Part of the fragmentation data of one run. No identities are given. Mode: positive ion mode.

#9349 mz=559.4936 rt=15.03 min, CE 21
64.977   37, 225.096   38, 310.293   49, 327.072   46, 517.445   100

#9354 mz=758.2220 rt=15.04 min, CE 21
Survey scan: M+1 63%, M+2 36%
149.045   8, 221.084   6, 281.052   11, 299.062   26, 355.070   15, 359.028   14, 415.037   15, 429.089   12, 503.106   11, 758.221   100

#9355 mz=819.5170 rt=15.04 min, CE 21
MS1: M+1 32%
86.954   66, 88.112   83, 156.175   100, 174.931   67, 193.023   65, 351.310   59, 491.746   58, 579.305   65

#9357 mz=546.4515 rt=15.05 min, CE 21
65.891   37, 80.904   33, 156.139   100, 268.919   36, 285.823   30, 374.809   33, 398.346   31, 498.553   36

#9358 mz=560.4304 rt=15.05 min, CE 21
65.961   45, 82.093   51, 102.128   76, 144.837   45, 158.964   69, 159.921   45, 170.154   100, 223.025   48, 243.238   46, 330.767   50

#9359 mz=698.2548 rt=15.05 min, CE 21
102.128   28, 120.040   24, 149.045   28, 221.085   60, 225.043   30, 239.095   40, 295.102   51, 329.301   27, 369.122   29, 698.252   100

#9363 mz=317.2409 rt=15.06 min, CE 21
102.128   100, 104.005   7, 216.943   8, 251.074   9

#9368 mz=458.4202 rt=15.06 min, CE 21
59.927   98, 88.112   96, 162.942   98, 167.218   88, 438.038   100

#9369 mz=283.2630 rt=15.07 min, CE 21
89.060   9, 183.096   5, 215.262   6, 283.263   100

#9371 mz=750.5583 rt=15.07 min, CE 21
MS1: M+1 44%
88.112   100, 750.558   57

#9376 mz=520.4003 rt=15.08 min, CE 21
114.911   78, 282.865   100, 493.532   73, 503.304   78

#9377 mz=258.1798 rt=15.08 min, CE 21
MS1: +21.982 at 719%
50.037   4, 50.897   4, 60.934   4, 157.135   4, 196.005   8, 203.925   4, 211.151   4, 258.178   100

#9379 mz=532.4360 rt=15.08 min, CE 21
88.112   52, 101.995   45, 142.122   100, 225.192   43, 269.746   50, 481.547   47, 511.913   47

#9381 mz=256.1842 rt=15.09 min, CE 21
88.076   1, 125.107   1, 194.009   5, 256.184   100

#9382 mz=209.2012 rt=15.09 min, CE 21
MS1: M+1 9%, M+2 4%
149.023   4, 167.034   1, 209.201   100

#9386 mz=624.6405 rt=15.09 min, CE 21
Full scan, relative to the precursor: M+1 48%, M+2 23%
88.112   100, 107.858   13, 221.084   14, 221.764   14, 513.255   36, 566.569   16, 603.001   13

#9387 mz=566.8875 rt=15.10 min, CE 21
158.964   100, 282.280   49, 282.298   56, 283.282   60, 300.309   38, 310.310   74, 311.314   66, 327.338   49, 328.340   71, 430.914   74

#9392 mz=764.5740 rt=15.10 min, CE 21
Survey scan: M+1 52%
102.128   100, 764.573   38

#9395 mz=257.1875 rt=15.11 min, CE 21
195.012   3, 196.005   2, 257.187   100

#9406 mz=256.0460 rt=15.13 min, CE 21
125.107   9, 194.009   69, 256.046   100

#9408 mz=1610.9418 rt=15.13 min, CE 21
221.084   39, 272.387   21, 299.062   23, 355.070   45, 403.556   22, 531.781   20, 818.110   23, 1431.470   28, 1610.923   100

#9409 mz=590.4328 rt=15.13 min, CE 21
64.978   17, 102.128   100, 111.013   15, 203.027   16, 352.387   16, 393.377   16, 400.732   16, 562.197   16, 569.422   14, 590.430   45

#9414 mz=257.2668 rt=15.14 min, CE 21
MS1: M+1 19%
50.053   1, 104.040   1, 195.013   3, 196.004   1, 233.984   1, 257.267   100

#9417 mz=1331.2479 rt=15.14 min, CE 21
149.132   100, 161.132   42, 175.148   35, 189.164   47, 217.194   45, 377.165   35, 842.149   32, 1130.584   31, 1274.880   32, 1315.243   34

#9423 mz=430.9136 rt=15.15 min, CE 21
60.081   9, 64.978   9, 158.964   100, 430.916   15

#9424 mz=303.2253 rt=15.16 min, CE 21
75.060   6, 76.927   6, 86.955   7, 102.128   100, 164.002   6, 180.959   7

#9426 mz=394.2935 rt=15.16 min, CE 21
59.061   49, 69.990   44, 137.080   49, 150.027   51, 163.119   48, 209.117   100, 302.845   52

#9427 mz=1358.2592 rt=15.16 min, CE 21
360.759   78, 411.462   79, 443.758   78, 483.246   77, 656.277   72, 714.894   80, 899.954   76, 989.624   92, 1008.975   100, 1092.171   86

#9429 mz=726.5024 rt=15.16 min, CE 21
102.128   100, 159.079   22, 389.858   21, 448.454   19, 471.000   19, 497.691   18, 497.824   18, 523.188   22, 648.822   19

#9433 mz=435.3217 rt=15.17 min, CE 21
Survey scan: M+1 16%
68.883   24, 265.953   28, 279.912   25, 385.928   26, 435.325   100

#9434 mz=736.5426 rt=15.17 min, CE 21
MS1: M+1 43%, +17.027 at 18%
114.130   3, 150.101   3, 162.992   3, 437.908   3, 495.266   3, 551.327   7, 587.811   3, 607.391   10, 663.454   16, 736.542   100

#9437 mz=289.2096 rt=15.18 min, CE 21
56.061   10, 88.112   100, 118.885   11, 128.022   10, 257.926   10

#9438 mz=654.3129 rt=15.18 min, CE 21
75.031   18, 80.110   16, 88.112   100, 118.938   16, 266.095   16, 298.309   17, 324.323   15, 416.966   18, 624.974   15

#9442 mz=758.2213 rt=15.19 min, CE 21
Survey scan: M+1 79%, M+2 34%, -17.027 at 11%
149.045   10, 221.084   9, 281.051   18, 299.062   37, 355.070   17, 359.029   14, 415.036   15, 429.088   14, 503.105   13, 758.221   100

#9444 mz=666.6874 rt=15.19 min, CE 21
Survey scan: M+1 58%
91.973   6, 102.128   100, 143.871   6, 554.339   11, 565.567   14, 598.113   6, 610.401   7, 628.890   7, 645.774   8, 666.688   15

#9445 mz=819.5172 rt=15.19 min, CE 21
116.098   100, 140.159   77, 150.990   76, 204.229   86, 208.963   84, 244.018   84, 305.955   83, 324.117   85, 665.712   85

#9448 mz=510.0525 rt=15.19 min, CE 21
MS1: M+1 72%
85.989   91, 136.061   83, 176.553   100, 179.343   80, 311.438   90, 330.480   88, 356.297   90

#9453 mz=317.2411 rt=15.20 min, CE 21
102.128   100, 193.874   8, 299.160   8

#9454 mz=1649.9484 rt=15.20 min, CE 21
281.052   21, 299.062   25, 355.071   47, 356.072   20, 547.718   15, 711.196   17, 905.945   15, 998.342   15, 1010.364   19, 1649.942   100

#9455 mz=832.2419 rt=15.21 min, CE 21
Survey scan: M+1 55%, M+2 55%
149.045   7, 221.085   8, 281.052   8, 299.062   17, 334.258   5, 355.070   42, 415.035   7, 488.059   5, 624.972   5, 832.239   100

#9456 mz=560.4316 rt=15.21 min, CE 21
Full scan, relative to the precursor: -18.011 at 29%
158.964   97, 159.926   42, 162.097   41, 163.887   42, 170.154   100, 259.271   43, 491.877   46

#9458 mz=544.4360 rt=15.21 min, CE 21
82.996   54, 127.090   51, 158.964   86, 182.866   51, 211.146   51, 227.083   100

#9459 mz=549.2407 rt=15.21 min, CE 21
117.069   72, 134.918   68, 136.097   77, 148.917   73, 344.018   79, 383.407   75, 413.265   100, 446.817   76, 528.465   82

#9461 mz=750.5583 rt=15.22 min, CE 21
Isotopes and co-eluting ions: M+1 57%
88.112   100, 750.558   59

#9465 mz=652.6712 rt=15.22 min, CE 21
88.112   100, 146.010   7, 159.017   8, 171.823   8, 212.948   8, 310.312   7, 394.315   8, 423.411   9, 565.566   9, 652.674   34

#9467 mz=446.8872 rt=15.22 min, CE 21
96.874   45, 133.943   43, 149.023   76, 174.938   100, 387.080   44, 444.090   41

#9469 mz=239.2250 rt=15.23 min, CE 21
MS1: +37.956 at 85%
102.128   100, 119.872   7, 119.976   7, 140.143   9, 163.214   7, 182.190   8

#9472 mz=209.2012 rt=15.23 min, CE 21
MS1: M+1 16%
149.023   4, 167.034   1, 209.201   100

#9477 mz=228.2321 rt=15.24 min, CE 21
168.175   21, 228.232   100

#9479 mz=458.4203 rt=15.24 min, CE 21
58.996   93, 352.965   100

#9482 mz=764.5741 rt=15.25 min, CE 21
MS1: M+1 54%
102.128   100, 764.574   35

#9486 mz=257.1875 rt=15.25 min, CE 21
107.016   1, 113.000   1, 195.011   1, 257.188   100

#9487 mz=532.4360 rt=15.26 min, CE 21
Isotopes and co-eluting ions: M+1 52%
123.941   25, 132.101   27, 142.123   100, 158.116   24, 176.019   24, 241.273   22, 391.067   25, 401.111   23

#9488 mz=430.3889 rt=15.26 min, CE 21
60.081   14, 64.977   15, 71.953   4, 83.086   4, 98.984   6, 158.964   100, 208.837   4, 269.722   4, 273.094   5, 311.295   8

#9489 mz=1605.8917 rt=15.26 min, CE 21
299.005   95, 310.565   85, 486.702   80, 515.118   90, 585.621   94, 610.420   82, 646.563   82, 987.082   100, 1001.971   83, 1069.775   90

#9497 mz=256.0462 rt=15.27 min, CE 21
125.107   9, 194.009   59, 256.046   100

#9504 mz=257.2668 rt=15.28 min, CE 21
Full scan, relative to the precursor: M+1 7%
102.882   1, 119.902   1, 195.012   3, 196.005   2, 203.085   4, 257.267   100

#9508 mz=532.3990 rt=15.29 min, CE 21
70.087   22, 142.123   100, 156.904   21, 166.008   22

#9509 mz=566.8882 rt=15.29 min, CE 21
158.964   100, 282.280   45, 282.298   57, 283.282   64, 299.306   62, 300.309   77, 310.311   72, 311.314   90, 328.341   66, 430.915   50

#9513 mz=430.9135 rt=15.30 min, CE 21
60.081   10, 64.977   10, 98.984   5, 140.954   4, 158.964   100, 430.914   21

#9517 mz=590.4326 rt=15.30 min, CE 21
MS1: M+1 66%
96.895   17, 102.128   100, 202.159   19, 229.124   19, 370.367   20, 414.473   21, 429.061   18, 590.433   30

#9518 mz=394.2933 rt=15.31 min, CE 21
57.070   33, 72.909   26, 149.023   59, 150.026   46, 209.117   100, 221.806   28, 394.297   43

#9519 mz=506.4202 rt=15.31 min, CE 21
64.977   67, 102.128   100, 116.107   73, 163.919   57

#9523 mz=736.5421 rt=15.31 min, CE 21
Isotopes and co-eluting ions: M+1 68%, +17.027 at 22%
84.930   3, 202.090   4, 257.145   3, 258.889   3, 458.830   3, 551.327   13, 607.390   13, 663.453   19, 714.820   3, 736.542   100

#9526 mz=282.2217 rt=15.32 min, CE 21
70.017   4, 76.003   4, 80.110   4, 82.117   4, 114.039   4, 139.983   4, 184.842   4, 186.080   4, 282.221   100

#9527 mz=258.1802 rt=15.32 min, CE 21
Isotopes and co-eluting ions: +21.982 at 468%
58.970   3, 104.077   4, 125.108   4, 196.005   5, 203.086   20, 207.196   3, 209.913   4, 258.179   100

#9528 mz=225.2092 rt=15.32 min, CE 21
88.112   10, 100.112   75, 102.128   100

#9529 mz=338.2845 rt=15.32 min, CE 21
256.263   78, 303.304   9, 321.316   12, 338.286   100

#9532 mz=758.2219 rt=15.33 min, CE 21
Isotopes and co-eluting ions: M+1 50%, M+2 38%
149.045   6, 281.051   12, 299.062   29, 341.018   8, 355.070   11, 359.028   14, 415.038   12, 429.089   13, 503.106   13, 758.222   100

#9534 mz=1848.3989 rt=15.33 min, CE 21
150.168   80, 270.212   74, 282.705   83, 292.906   75, 444.061   88, 664.840   77, 746.461   95, 848.376   91, 947.798   100

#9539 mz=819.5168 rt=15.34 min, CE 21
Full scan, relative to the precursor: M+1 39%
150.912   38, 156.175   55, 164.002   30, 182.970   31, 203.085   100, 429.240   44, 554.435   33, 580.481   35, 641.376   32

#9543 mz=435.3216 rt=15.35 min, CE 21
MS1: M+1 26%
83.998   29, 88.059   28, 92.948   29, 382.180   29, 417.758   23, 435.325   100

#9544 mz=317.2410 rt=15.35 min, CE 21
51.949   7, 56.042   9, 102.128   100, 298.912   8

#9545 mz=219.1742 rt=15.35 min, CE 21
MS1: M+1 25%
219.063   2, 219.138   10, 219.174   100, 219.211   3

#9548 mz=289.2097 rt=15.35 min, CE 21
58.918   11, 88.112   100, 141.995   11, 144.012   10, 203.085   52, 240.815   11, 270.759   11, 283.261   10

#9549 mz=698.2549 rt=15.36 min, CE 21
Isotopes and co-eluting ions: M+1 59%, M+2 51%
74.097   24, 88.112   22, 102.128   30, 191.020   22, 221.084   61, 239.095   30, 295.103   50, 369.122   45, 500.516   23, 698.251   100

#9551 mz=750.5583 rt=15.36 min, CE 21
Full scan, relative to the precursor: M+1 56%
88.112   100, 750.558   63

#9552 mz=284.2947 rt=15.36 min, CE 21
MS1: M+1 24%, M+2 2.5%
88.076   1, 284.295   100

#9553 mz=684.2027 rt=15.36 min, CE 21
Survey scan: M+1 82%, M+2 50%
73.047   8, 221.085   9, 225.043   8, 239.095   8, 281.052   6, 341.018   15, 355.069   27, 359.029   26, 429.089   52, 684.203   100

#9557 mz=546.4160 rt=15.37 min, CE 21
78.974   42, 156.138   100, 156.175   62, 170.117   39, 208.831   40, 220.243   40, 486.591   55

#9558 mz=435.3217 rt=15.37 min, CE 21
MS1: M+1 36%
58.932   84, 74.097   95, 104.138   85, 114.843   88, 256.047   98, 306.956   85, 335.006   92, 431.720   100

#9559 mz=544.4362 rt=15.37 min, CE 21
62.948   82, 87.900   83, 123.088   85, 126.055   75, 135.937   90, 224.020   86, 227.083   100, 231.058   86, 462.916   81

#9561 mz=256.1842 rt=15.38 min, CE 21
88.076   1, 125.107   1, 157.079   1, 194.009   5, 256.184   100

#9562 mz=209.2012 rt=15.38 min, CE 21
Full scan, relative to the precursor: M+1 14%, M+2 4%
149.023   4, 167.034   1, 209.201   100

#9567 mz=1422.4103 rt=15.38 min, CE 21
252.906   94, 262.180   98, 262.308   94, 281.834   84, 333.410   92, 642.107   90, 704.684   88, 1056.816   100

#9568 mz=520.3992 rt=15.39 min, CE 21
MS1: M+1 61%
56.063   91, 70.943   93, 102.128   100, 162.795   94, 288.001   82, 313.321   80, 348.768   89

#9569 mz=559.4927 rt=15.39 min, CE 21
216.999   53, 324.018   52, 457.388   51, 475.398   84, 517.449   100

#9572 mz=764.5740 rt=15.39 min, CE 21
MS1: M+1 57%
102.128   100, 764.574   35

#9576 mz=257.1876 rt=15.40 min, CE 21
54.918   1, 64.060   1, 121.883   1, 192.798   1, 195.013   4, 244.035   1, 257.188   100

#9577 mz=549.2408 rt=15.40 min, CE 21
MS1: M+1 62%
75.998   52, 86.034   62, 102.955   52, 192.191   63, 246.100   63, 261.279   58, 413.266   100

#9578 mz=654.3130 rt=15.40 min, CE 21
79.907   21, 88.112   100, 121.163   20, 203.070   21, 230.960   23, 371.370   23, 404.450   25, 419.435   23, 513.026   22

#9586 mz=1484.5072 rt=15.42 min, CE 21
171.842   100, 177.846   81, 193.931   78, 301.158   82, 1059.472   79

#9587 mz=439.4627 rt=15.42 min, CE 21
51.281   72, 53.580   78, 61.407   75, 84.613   95, 88.721   79, 91.906   73, 116.620   72, 131.514   79, 326.795   100, 334.089   92

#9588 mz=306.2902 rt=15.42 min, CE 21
50.989   7, 54.056   8, 77.940   8, 86.977   7, 198.870   9, 274.004   8, 306.292   100

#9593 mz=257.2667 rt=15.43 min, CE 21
93.981   1, 195.012   2, 196.005   1, 219.886   1, 257.267   100

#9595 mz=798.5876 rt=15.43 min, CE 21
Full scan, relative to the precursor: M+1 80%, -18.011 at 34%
132.870   23, 203.085   100, 512.486   32, 537.260   27

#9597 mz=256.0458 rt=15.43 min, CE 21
88.076   8, 125.107   11, 194.009   74, 256.046   100

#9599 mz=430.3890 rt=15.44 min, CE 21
60.081   11, 64.978   15, 98.984   5, 158.964   100, 311.295   6, 360.030   7, 430.391   10

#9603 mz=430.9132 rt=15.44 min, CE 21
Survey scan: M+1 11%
60.081   12, 64.977   17, 158.964   100, 311.293   5, 343.016   5, 430.915   24

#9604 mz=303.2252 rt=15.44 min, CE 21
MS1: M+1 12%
88.112   15, 102.128   100, 178.811   8, 293.025   11

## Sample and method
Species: Homo sapiens; human cytomegalovirus
Mass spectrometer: Thermo Orbitrap Exploris 240
Method: positive mode, reversed phase C18
Treatment: HCMV infection with phosphonoacetic acid
Strain: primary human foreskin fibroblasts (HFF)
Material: cultured primary fibroblast cells
Time: 72 hours post infection
Dose: 100 ug/mL
Title: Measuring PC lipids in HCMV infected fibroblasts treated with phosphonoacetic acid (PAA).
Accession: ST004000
